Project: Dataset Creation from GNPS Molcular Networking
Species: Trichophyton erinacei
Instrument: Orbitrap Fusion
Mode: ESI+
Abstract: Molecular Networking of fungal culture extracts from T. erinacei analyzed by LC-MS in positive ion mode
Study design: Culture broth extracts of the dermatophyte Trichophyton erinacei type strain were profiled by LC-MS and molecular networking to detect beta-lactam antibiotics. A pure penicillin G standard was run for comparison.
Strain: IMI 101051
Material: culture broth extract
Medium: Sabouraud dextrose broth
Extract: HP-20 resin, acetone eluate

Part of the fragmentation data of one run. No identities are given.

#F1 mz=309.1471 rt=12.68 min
(233.1471,36);
(261.0521,104);
(281.1251,1000);
(282.0891,156);
(299.1451,282);
(300.0430,56)

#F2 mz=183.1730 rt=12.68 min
(70.0241,57);
(127.1221,150);
(138.1541,932);
(139.1590,48);
(155.1651,1000);
(156.1370,87)

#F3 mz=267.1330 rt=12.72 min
(130.0721,301);
(156.0571,153);
(200.1051,397);
(221.1061,985);
(222.1321,122);
(223.1360,1000);
(224.0451,159);
(239.1321,160);
(249.1151,160);
(252.0371,445)

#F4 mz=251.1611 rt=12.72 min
(204.1041,32);
(207.1001,263);
(208.1481,24);
(223.1350,1000);
(224.1190,224);
(232.0911,28);
(233.0901,122);
(234.0701,45)

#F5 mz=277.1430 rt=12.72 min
(231.2381,59);
(232.1840,255);
(233.1271,969);
(234.1001,233);
(235.0460,379);
(248.1331,120);
(249.1341,1000);
(250.1010,305);
(259.1510,82);
(260.1701,58)

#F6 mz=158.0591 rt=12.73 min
(55.9611,98);
(59.0091,135);
(73.0271,280);
(83.9951,166);
(86.0501,243);
(101.0931,65);
(102.0541,187);
(112.0301,1000);
(114.0571,744);
(130.0541,948)

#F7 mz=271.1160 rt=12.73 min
(164.1001,839);
(186.0970,123);
(203.1281,131);
(216.1560,152);
(224.1111,165);
(225.1520,159);
(243.1051,225);
(252.0971,292);
(253.0981,1000);
(254.0521,181)

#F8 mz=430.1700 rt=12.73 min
(267.1071,157);
(314.1501,213);
(342.0650,178);
(384.1641,323);
(401.1701,174);
(402.1591,1000);
(403.2251,228);
(411.1941,182);
(412.1801,529);
(413.1481,141)

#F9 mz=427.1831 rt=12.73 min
(313.0040,167);
(325.1811,158);
(334.1320,439);
(381.1580,439);
(382.1111,202);
(384.0930,194);
(399.1581,508);
(400.0621,584);
(409.2131,1000);
(410.0921,690)

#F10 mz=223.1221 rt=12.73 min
(130.1221,239);
(156.0361,170);
(167.0071,232);
(182.1201,221);
(195.0730,209);
(196.1271,343);
(205.1121,486);
(206.0731,589);
(207.0651,265);
(208.1141,1000)

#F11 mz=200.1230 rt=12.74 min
(128.9940,38);
(154.0651,1000);
(155.0531,162);
(156.0851,247);
(172.1401,113);
(182.0401,348);
(182.9801,42)

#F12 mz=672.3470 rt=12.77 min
(431.2081,64);
(457.2961,54);
(488.2211,49);
(502.2191,68);
(559.2820,181);
(601.2831,85);
(644.3400,528);
(645.3240,100);
(654.3251,1000);
(655.3540,256)

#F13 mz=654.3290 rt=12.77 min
(336.1200,299);
(396.1741,380);
(449.1671,579);
(467.3291,635);
(506.2541,1000);
(507.2521,635);
(524.3041,330);
(626.2711,647);
(636.2941,707);
(637.3370,455)

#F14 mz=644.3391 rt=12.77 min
(457.2431,536);
(514.3450,609);
(559.2551,362);
(570.3181,943);
(571.2560,249);
(599.3591,318);
(601.3290,448);
(626.2811,148);
(627.3240,1000);
(628.3401,234)

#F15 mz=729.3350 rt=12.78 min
(514.2220,24);
(559.3130,20);
(601.2610,69);
(616.2961,74);
(627.2501,26);
(684.2501,26);
(701.3541,160);
(702.3831,41);
(711.3511,1000);
(712.3620,349)

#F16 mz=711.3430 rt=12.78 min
(434.1941,435);
(506.1601,190);
(553.2720,666);
(581.2790,336);
(598.2930,339);
(640.3480,234);
(683.3411,651);
(684.3931,225);
(693.3160,1000);
(694.3060,288)

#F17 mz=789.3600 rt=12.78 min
(403.3051,21);
(431.1201,41);
(488.2440,117);
(556.3970,22);
(573.3091,272);
(574.3491,43);
(600.4440,30);
(601.2781,1000);
(602.3491,230);
(714.5220,27)

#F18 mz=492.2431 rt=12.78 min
(348.1590,88);
(362.1541,117);
(434.9361,103);
(446.0760,129);
(447.1140,89);
(462.2751,162);
(464.1871,265);
(465.1790,171);
(474.1821,1000);
(475.2060,351)

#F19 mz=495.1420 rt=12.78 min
(380.2031,210);
(381.1520,321);
(396.1141,193);
(448.2030,194);
(449.2331,293);
(464.1141,194);
(466.2480,556);
(467.1651,360);
(476.1750,807);
(477.1761,1000)

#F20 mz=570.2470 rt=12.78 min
(245.1631,50);
(352.2141,44);
(392.1951,145);
(399.1731,145);
(416.2190,323);
(417.1851,67);
(456.1511,183);
(506.2151,1000);
(507.2260,228);
(552.2311,142)

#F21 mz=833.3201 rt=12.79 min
(552.1600,195);
(662.3130,344);
(719.3370,201);
(736.4980,177);
(769.3990,1000);
(770.4451,389);
(797.4641,200);
(814.2910,474);
(815.3281,527);
(816.1890,352)

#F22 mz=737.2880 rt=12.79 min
(392.1421,376);
(416.1121,105);
(456.2180,1000);
(457.1620,155);
(541.1501,135);
(569.2521,231);
(673.1640,122);
(680.4120,136);
(709.3141,363);
(720.2850,109)

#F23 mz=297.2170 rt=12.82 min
(184.1171,188);
(186.1831,1000);
(195.0830,68);
(196.2321,68);
(211.9290,97);
(229.1830,115);
(269.1201,882);
(270.1081,90);
(279.3340,133);
(280.2701,76)

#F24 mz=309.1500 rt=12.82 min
(233.0971,35);
(261.0391,100);
(281.0771,1000);
(282.0601,193);
(299.1151,300);
(300.0770,56)

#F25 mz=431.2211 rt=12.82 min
(284.1111,25);
(318.2491,257);
(349.3230,22);
(388.1200,23);
(402.3381,69);
(403.1981,1000);
(404.1530,131)

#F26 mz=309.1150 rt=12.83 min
(233.0871,26);
(251.0480,25);
(261.1170,93);
(280.2591,31);
(281.1050,1000);
(282.0640,162);
(291.0590,27);
(299.1281,271);
(300.0851,52)

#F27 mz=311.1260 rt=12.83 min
(234.1471,23);
(262.0921,62);
(264.1490,41);
(265.0420,202);
(281.1591,55);
(282.0851,1000);
(283.0640,155);
(292.1000,88);
(293.2280,25);
(300.1551,174)

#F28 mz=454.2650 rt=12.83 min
(313.0821,33);
(341.1521,285);
(342.1230,46);
(409.2300,63);
(426.2841,1000);
(427.2250,159);
(436.3061,97);
(437.2931,23)

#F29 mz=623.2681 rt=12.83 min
(312.3141,190);
(478.7271,207);
(578.1461,208);
(586.3781,179);
(594.2570,531);
(595.2921,441);
(596.3140,194);
(604.2241,671);
(605.1891,1000);
(606.2411,422)

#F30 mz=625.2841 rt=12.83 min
(512.1050,206);
(567.0090,157);
(580.2290,243);
(588.0911,196);
(589.2560,160);
(596.2850,313);
(597.2720,190);
(606.2081,1000);
(607.2101,803);
(608.1561,294)

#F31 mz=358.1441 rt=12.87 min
(233.1391,246);
(245.0631,141);
(302.1121,107);
(311.1250,123);
(312.0751,110);
(329.2201,193);
(330.1571,1000);
(331.1100,125);
(340.0431,152);
(341.0960,122)

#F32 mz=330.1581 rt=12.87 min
(216.1391,511);
(217.2101,176);
(232.1821,286);
(233.1211,1000);
(245.1311,293);
(274.0861,161);
(285.1740,271);
(302.2200,542);
(303.1060,182);
(311.1780,161)

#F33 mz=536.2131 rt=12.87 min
(422.1411,192);
(490.1481,217);
(491.1771,231);
(499.1011,271);
(507.2411,779);
(508.2280,844);
(509.1820,220);
(517.1810,668);
(518.1990,1000);
(519.2311,656)

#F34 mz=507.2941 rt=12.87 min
(308.1410,1000);
(309.1161,352);
(336.1831,776);
(421.0681,437);
(437.2391,725);
(478.3600,847);
(479.3391,679);
(488.1460,612);
(489.1620,875);
(490.1520,457)

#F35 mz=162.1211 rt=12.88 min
(91.0291,127);
(93.0471,250);
(116.9500,124);
(119.0930,212);
(120.0800,256);
(132.0741,166);
(133.0050,124);
(134.0431,1000);
(135.0631,521);
(150.0251,205)

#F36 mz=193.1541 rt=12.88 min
(98.0720,62);
(125.0951,1000);
(134.1751,60);
(136.1711,288);
(137.0300,651);
(148.1521,214);
(151.0331,79);
(165.0711,108);
(166.0681,165);
(176.1311,298)

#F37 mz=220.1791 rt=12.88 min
(162.0740,786);
(163.0110,182);
(164.0631,120);
(175.0300,111);
(176.0981,639);
(177.0590,188);
(191.1121,385);
(192.1531,1000);
(193.1881,225);
(202.1150,221)

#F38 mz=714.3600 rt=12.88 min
(431.1480,105);
(460.3020,78);
(544.2510,89);
(583.2910,70);
(601.2610,710);
(602.2510,213);
(686.3940,751);
(687.3951,370);
(696.3750,1000);
(697.3000,252)

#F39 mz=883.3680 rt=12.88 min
(696.3531,224);
(767.4720,153);
(813.3180,121);
(829.0461,119);
(846.3440,245);
(848.2410,129);
(855.4861,254);
(864.3911,476);
(865.3821,1000);
(866.3510,396)

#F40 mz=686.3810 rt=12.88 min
(386.2581,118);
(499.2811,161);
(556.2451,435);
(573.4631,232);
(574.3470,182);
(601.2831,1000);
(612.3221,451);
(613.4291,118);
(669.2291,630);
(670.3171,111)

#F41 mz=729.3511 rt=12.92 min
(514.2510,29);
(559.2491,44);
(598.3290,30);
(601.3051,136);
(602.2891,37);
(616.3130,78);
(701.3231,200);
(702.3560,55);
(711.2890,1000);
(712.3270,306)

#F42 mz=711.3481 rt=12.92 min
(434.1891,590);
(553.2661,502);
(564.3320,145);
(581.1921,318);
(598.2961,224);
(640.3350,276);
(683.3171,664);
(684.3060,199);
(693.2731,1000);
(694.2810,452)

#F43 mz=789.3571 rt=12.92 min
(318.1991,30);
(431.2570,52);
(488.2281,94);
(489.2270,42);
(499.3271,23);
(573.2941,210);
(574.2830,90);
(583.3411,63);
(601.3030,1000);
(602.2601,256)

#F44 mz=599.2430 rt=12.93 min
(533.1550,242);
(554.3080,432);
(562.1511,304);
(563.1050,625);
(567.2131,309);
(570.2070,283);
(571.2770,497);
(580.2010,1000);
(581.1531,869);
(582.2491,682)

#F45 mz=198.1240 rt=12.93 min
(86.0321,80);
(130.0830,35);
(136.1111,57);
(153.1011,91);
(154.1230,54);
(169.1091,134);
(170.0771,1000);
(171.0101,217);
(180.1041,75);
(181.1971,44)

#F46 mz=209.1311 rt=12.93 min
(149.0731,124);
(163.0851,117);
(164.0190,354);
(164.9851,64);
(166.1101,152);
(180.1551,163);
(181.1600,1000);
(182.0901,126);
(191.1401,391);
(192.0461,159)

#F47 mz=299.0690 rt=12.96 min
(187.1121,296);
(226.0910,1000);
(227.0591,401);
(228.9451,227);
(243.1061,295);
(243.8721,319);
(253.0250,516);
(254.0701,713);
(268.9371,283);
(270.0670,627)

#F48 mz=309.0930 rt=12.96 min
(233.0691,26);
(261.0721,112);
(281.1210,1000);
(282.0701,125);
(291.0651,21);
(299.0700,308);
(300.0070,51)

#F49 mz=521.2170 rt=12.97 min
(379.2401,274);
(408.1541,161);
(422.2031,180);
(447.2101,126);
(452.1831,217);
(476.2501,153);
(493.2471,1000);
(494.1860,161);
(503.2440,266);
(504.2401,212)

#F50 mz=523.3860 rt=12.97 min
(283.2310,723);
(294.2191,441);
(316.0741,418);
(382.1761,622);
(459.2071,448);
(479.1181,1000);
(479.7701,335);
(494.4411,319);
(501.1620,769);
(505.1631,582)

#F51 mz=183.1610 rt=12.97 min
(70.0270,40);
(86.1021,22);
(127.0711,133);
(138.1171,935);
(139.1241,53);
(155.1591,1000);
(156.1301,74)

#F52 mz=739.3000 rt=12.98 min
(302.1201,624);
(353.2491,520);
(359.0911,272);
(381.3381,195);
(410.2630,157);
(420.1311,451);
(438.1351,1000);
(569.2070,993);
(570.2631,268);
(721.3290,175)

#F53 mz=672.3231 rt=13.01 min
(431.2671,99);
(488.2581,86);
(502.2431,125);
(559.2510,292);
(601.3481,212);
(627.3080,143);
(644.3141,614);
(645.3251,145);
(654.3420,1000);
(655.3170,269)

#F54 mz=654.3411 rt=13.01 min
(336.1251,310);
(396.1841,584);
(449.1430,698);
(467.2511,1000);
(506.2241,523);
(507.1890,772);
(541.2670,425);
(626.2460,545);
(636.2690,809);
(637.1960,762)

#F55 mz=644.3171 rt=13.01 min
(457.1971,835);
(514.2300,365);
(559.2311,535);
(570.3260,748);
(571.3491,245);
(599.2640,292);
(601.2961,231);
(626.2040,198);
(627.2781,1000);
(628.4180,221)

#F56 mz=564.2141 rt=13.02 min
(245.1281,446);
(302.1171,712);
(399.1341,340);
(417.1710,170);
(518.1511,863);
(519.1711,364);
(536.1730,1000);
(537.1490,252);
(546.1711,547);
(547.2010,287)

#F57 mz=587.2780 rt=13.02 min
(488.1591,342);
(522.1841,279);
(540.2211,259);
(541.1891,419);
(542.1600,592);
(559.2471,579);
(560.3270,328);
(568.2841,896);
(569.2311,844);
(570.2191,1000)

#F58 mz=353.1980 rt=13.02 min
(240.1761,1000);
(241.1751,135);
(268.0391,69);
(269.0500,23);
(297.1230,25);
(308.1700,46);
(309.0891,23);
(325.0591,28);
(335.1601,100);
(336.1230,55)

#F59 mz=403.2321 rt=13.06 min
(239.2230,32);
(273.1601,43);
(284.1490,45);
(301.1801,308);
(302.0431,29);
(318.1761,238);
(329.2591,1000);
(330.1691,42);
(386.2390,336);
(387.1141,31)

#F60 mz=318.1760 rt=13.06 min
(120.1541,326);
(171.0671,54);
(205.1000,26);
(233.1751,522);
(234.1101,48);
(261.1111,1000);
(262.1020,99);
(273.1360,561);
(273.9430,31)

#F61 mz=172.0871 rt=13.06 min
(131.0221,21);
(145.1021,1000);
(145.9141,62);
(157.0190,376);
(157.8231,47)

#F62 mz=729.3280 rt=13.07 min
(514.2690,52);
(559.2161,54);
(598.2521,40);
(601.3091,105);
(616.2460,79);
(627.3190,55);
(701.3571,264);
(702.3511,101);
(711.3101,1000);
(712.3260,327)

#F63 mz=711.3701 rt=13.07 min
(434.1230,507);
(506.1821,257);
(553.2311,720);
(581.2791,427);
(598.2371,354);
(640.2921,435);
(683.3190,767);
(684.2441,318);
(693.2590,1000);
(694.3260,345)

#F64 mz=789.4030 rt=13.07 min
(403.1691,28);
(431.1521,48);
(488.2161,110);
(489.3860,30);
(573.3500,441);
(574.3060,157);
(583.2711,87);
(584.2781,40);
(601.2870,1000);
(602.2571,261)

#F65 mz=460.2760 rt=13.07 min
(245.2391,69);
(273.2220,170);
(347.2041,119);
(375.1831,324);
(386.2161,744);
(387.3051,92);
(415.2551,129);
(442.3701,163);
(443.2531,1000);
(444.2050,153)

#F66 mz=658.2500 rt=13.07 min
(433.2310,137);
(488.2610,167);
(545.1730,200);
(613.2051,119);
(630.3481,722);
(631.3110,205);
(639.2661,392);
(640.2940,1000);
(641.2881,179);
(648.9630,90)

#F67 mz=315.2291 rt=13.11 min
(183.0680,191);
(184.1401,158);
(215.0200,412);
(216.1191,1000);
(217.1091,256);
(218.1141,233);
(229.0750,184);
(230.1140,501);
(254.1871,265);
(298.2090,536)

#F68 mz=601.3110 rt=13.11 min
(318.1391,48);
(403.2031,52);
(431.2061,113);
(488.2251,246);
(489.2440,68);
(556.2900,66);
(573.3010,1000);
(574.2950,312);
(583.2501,184);
(584.3621,38)

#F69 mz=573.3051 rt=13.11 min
(386.1781,544);
(387.2430,166);
(460.2370,299);
(471.2310,259);
(488.2291,628);
(489.1740,171);
(499.2511,1000);
(500.3071,353);
(556.2751,537);
(557.3130,212)

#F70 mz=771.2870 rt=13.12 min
(583.2100,385);
(628.2051,239);
(656.2180,260);
(657.1670,510);
(687.0840,258);
(734.2751,796);
(744.2420,282);
(752.2241,556);
(753.3531,921);
(754.2811,1000)

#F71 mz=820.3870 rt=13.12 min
(566.2720,440);
(567.2921,123);
(596.2750,733);
(597.2560,223);
(614.2350,93);
(632.3060,184);
(754.3290,582);
(755.2930,152);
(784.3251,1000);
(785.2990,256)

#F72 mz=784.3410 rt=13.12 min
(483.2040,252);
(484.1980,102);
(568.2730,238);
(569.2560,86);
(578.2371,55);
(595.6180,32);
(596.2810,1000);
(597.2620,248);
(766.3090,96);
(767.3580,49)

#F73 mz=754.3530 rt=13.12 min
(396.2610,21);
(453.1631,286);
(454.1821,104);
(538.2770,237);
(539.2471,97);
(566.2590,1000);
(567.2540,235)

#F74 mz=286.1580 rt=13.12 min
(116.1411,722);
(143.1131,173);
(171.0591,1000);
(172.0111,86);
(173.1151,275);
(174.1031,21);
(189.1101,31);
(268.1761,26)

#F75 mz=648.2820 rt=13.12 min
(533.2761,1000);
(534.3010,312);
(559.0140,90);
(560.2371,93);
(591.1411,105);
(619.3751,212);
(620.3380,216);
(629.2710,354);
(630.1430,450);
(631.2650,237)

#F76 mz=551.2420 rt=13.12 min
(353.2531,352);
(381.1641,1000);
(382.1031,178);
(494.1591,321);
(494.9661,91);
(522.4401,89);
(523.2590,318);
(524.1931,172);
(532.3201,60);
(534.3960,50)

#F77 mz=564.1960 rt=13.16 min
(245.0841,353);
(302.1021,716);
(320.1001,161);
(399.1211,482);
(417.1290,173);
(518.1620,1000);
(519.1711,348);
(536.1691,837);
(546.1510,537);
(547.1680,161)

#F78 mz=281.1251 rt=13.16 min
(120.1270,85);
(166.0551,180);
(167.0731,24);
(235.0641,1000);
(236.0161,142);
(263.0741,176);
(264.0771,21)

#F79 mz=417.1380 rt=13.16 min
(198.1121,45);
(245.0701,370);
(302.0921,1000);
(303.1240,82);
(345.1591,703);
(346.1171,82);
(371.1571,199);
(389.1210,510);
(390.0091,55);
(399.0310,52)

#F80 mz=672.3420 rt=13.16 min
(457.2050,87);
(502.2610,54);
(559.2231,254);
(560.1401,87);
(601.3010,139);
(627.2801,78);
(644.3201,619);
(645.2521,198);
(654.3060,1000);
(655.3091,265)

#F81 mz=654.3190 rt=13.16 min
(377.2090,418);
(396.1490,483);
(449.2041,1000);
(467.2951,703);
(506.2941,828);
(507.2591,609);
(611.2820,466);
(626.3190,460);
(636.2430,416);
(637.2541,815)

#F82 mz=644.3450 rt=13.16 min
(429.1541,175);
(457.2371,609);
(514.2690,484);
(559.2080,365);
(570.3280,917);
(571.2640,287);
(601.3040,389);
(626.4221,186);
(627.3231,1000);
(628.2640,281)

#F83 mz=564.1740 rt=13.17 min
(245.0671,337);
(302.0751,608);
(320.0621,162);
(399.0481,378);
(417.1541,150);
(518.1401,1000);
(519.1741,314);
(536.2001,734);
(546.1771,455);
(547.1461,137)

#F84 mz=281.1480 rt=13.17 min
(120.0511,72);
(166.0611,194);
(167.0551,22);
(235.1311,1000);
(236.0051,165);
(263.0721,167);
(264.0091,29)

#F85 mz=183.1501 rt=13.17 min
(70.0361,51);
(85.9871,28);
(127.1251,170);
(138.0981,961);
(139.0831,48);
(155.1471,1000);
(156.1250,77)

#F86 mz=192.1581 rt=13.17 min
(70.0201,173);
(81.0471,1000);
(124.1321,293);
(136.0321,217);
(137.0741,278);
(151.0731,187);
(163.0850,395);
(164.1161,762);
(165.0521,200);
(173.1051,303)

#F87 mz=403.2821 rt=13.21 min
(273.1490,45);
(284.1760,23);
(301.2180,289);
(302.1311,33);
(318.1300,233);
(329.2231,1000);
(330.2050,115);
(385.2560,26);
(386.2401,239);
(387.1431,25)

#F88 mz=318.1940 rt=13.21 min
(120.1071,288);
(171.1081,41);
(233.2041,560);
(234.1391,70);
(261.1641,1000);
(262.0851,115);
(273.0981,518);
(273.9571,52)

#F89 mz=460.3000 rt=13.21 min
(245.1350,87);
(273.2271,262);
(347.1861,136);
(375.1500,324);
(386.2431,803);
(387.1920,221);
(415.2820,135);
(442.2480,129);
(443.2650,1000);
(444.2300,306)

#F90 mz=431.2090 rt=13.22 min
(205.0310,32);
(227.1011,69);
(273.2090,48);
(318.1360,1000);
(319.1290,117);
(336.2030,21);
(403.2180,468);
(404.1890,69);
(413.1351,25)

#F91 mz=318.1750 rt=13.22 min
(120.0110,71);
(143.1690,43);
(171.1561,764);
(172.0830,44);
(205.1261,140);
(223.1780,29);
(261.1721,23);
(273.1220,1000);
(273.9270,88);
(290.1280,55)

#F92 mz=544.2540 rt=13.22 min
(279.1740,235);
(318.2570,150);
(431.2251,963);
(432.0930,165);
(459.2010,607);
(499.2921,218);
(516.3041,1000);
(517.3760,282);
(526.1800,424);
(527.1810,149)

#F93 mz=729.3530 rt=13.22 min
(514.2390,81);
(559.2891,58);
(601.2831,76);
(616.2640,111);
(627.3041,61);
(684.3391,50);
(701.3791,403);
(702.3580,133);
(711.3411,1000);
(712.3521,330)

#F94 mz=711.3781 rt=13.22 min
(434.2090,447);
(553.2681,534);
(581.2491,291);
(598.2480,324);
(600.3470,206);
(640.3030,289);
(683.3361,821);
(684.3330,299);
(693.3340,1000);
(694.3541,374)

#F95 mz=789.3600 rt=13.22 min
(318.1721,42);
(403.1660,54);
(431.2141,49);
(488.2381,113);
(489.1350,40);
(573.2921,448);
(574.2840,182);
(583.2831,102);
(601.3461,1000);
(602.2781,212)

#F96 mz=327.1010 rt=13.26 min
(309.1130,1000);
(310.0820,223)

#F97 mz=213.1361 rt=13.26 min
(185.1941,1000);
(185.8160,33)

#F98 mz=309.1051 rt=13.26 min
(233.1671,32);
(251.1451,22);
(261.0561,95);
(281.1041,1000);
(282.0311,158);
(299.1131,267);
(300.0970,67)

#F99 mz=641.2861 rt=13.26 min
(415.2081,138);
(425.2410,56);
(482.2610,436);
(483.2281,168);
(510.2771,77);
(528.2690,1000);
(529.3060,363);
(584.2801,122);
(597.3221,83);
(606.2930,117)

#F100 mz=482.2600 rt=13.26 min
(227.1001,81);
(278.2071,241);
(312.1421,350);
(313.0731,105);
(369.1310,1000);
(370.1440,216);
(397.2121,563);
(398.1951,121);
(464.2461,433);
(465.3351,102)

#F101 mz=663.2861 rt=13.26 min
(381.0701,121);
(447.1561,395);
(448.2100,136);
(493.1420,100);
(494.2660,89);
(560.2141,61);
(588.1031,134);
(606.2610,1000);
(607.2311,406);
(645.2740,86)

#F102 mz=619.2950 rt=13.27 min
(189.1021,45);
(318.1091,198);
(329.2641,21);
(403.2650,545);
(431.2520,1000);
(432.2090,34)

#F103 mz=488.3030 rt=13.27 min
(375.1001,177);
(376.1760,21);
(443.4781,104);
(459.2751,41);
(460.2710,1000);
(461.1901,169);
(470.2591,100)

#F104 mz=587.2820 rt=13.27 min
(522.1340,322);
(542.2950,304);
(543.1791,246);
(551.3951,249);
(558.1801,416);
(559.2120,862);
(560.2051,523);
(568.2350,1000);
(569.2961,834);
(570.1721,869)

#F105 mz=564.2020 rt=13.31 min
(245.0801,335);
(302.0840,698);
(320.0991,142);
(399.1341,356);
(417.0961,296);
(518.1451,1000);
(519.1301,290);
(536.1600,717);
(546.1440,584);
(547.1390,179)

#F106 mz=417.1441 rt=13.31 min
(245.0341,277);
(245.8800,43);
(302.1311,1000);
(303.1070,100);
(345.1660,362);
(346.0280,39);
(371.1151,81);
(389.1431,381);
(390.1811,36);
(399.1271,37)

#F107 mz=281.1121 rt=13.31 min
(120.1051,65);
(166.0991,189);
(235.0880,1000);
(235.9831,133);
(246.0940,24);
(263.0630,162);
(264.1541,21)

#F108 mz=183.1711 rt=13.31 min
(70.0541,48);
(86.1021,25);
(127.1411,136);
(138.1261,1000);
(139.1711,52);
(155.1101,990);
(156.0841,68)

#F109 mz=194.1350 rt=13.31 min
(105.0941,407);
(107.0881,187);
(133.1140,147);
(151.1030,157);
(152.0441,194);
(165.1431,137);
(166.0971,467);
(167.0340,137);
(175.1791,1000);
(176.1451,366)

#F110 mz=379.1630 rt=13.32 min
(243.1631,833);
(244.1031,1000);
(245.0651,239);
(318.1060,48);
(319.1301,88);
(336.1670,62);
(344.1660,70);
(361.1741,70);
(362.1341,678);
(363.1040,119)

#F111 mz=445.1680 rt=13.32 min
(330.1671,280);
(399.2081,474);
(400.2121,341);
(416.2591,831);
(417.2711,592);
(418.2031,286);
(426.2341,708);
(427.1880,941);
(428.1821,1000);
(429.0940,796)

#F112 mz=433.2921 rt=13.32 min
(273.1550,1000);
(274.1140,206);
(279.1820,514);
(280.0530,136);
(302.2010,675);
(303.0251,157);
(320.1391,132);
(397.1141,137);
(404.3611,331);
(415.2341,213)

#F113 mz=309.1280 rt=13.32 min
(233.1181,25);
(261.0951,84);
(281.0930,1000);
(282.0800,154);
(291.0630,28);
(299.1111,281);
(300.0591,49)

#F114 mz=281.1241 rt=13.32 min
(195.0791,240);
(207.0661,140);
(222.1031,115);
(225.1051,674);
(235.0690,194);
(237.0691,149);
(251.1110,1000);
(252.0291,190);
(253.0860,223);
(263.1050,137)

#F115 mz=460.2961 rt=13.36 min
(273.0930,284);
(296.1451,77);
(347.1541,119);
(375.1571,360);
(386.2061,800);
(387.1841,203);
(415.3351,159);
(442.2191,120);
(443.2161,1000);
(444.2030,246)

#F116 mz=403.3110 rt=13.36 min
(239.2731,33);
(273.1091,37);
(301.2461,293);
(302.2361,48);
(318.1851,246);
(329.2121,1000);
(330.2161,168);
(385.1461,35);
(386.2521,326);
(387.2071,43)

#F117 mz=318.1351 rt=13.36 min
(120.1311,259);
(170.9210,26);
(233.0921,447);
(234.0151,36);
(261.1330,1000);
(261.9500,116);
(273.1570,498);
(274.0161,54)

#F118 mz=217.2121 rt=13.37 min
(131.0231,153);
(145.1031,913);
(147.1030,667);
(157.0791,208);
(159.1201,867);
(161.1560,436);
(173.1351,329);
(175.1111,539);
(189.1681,746);
(199.1861,1000)
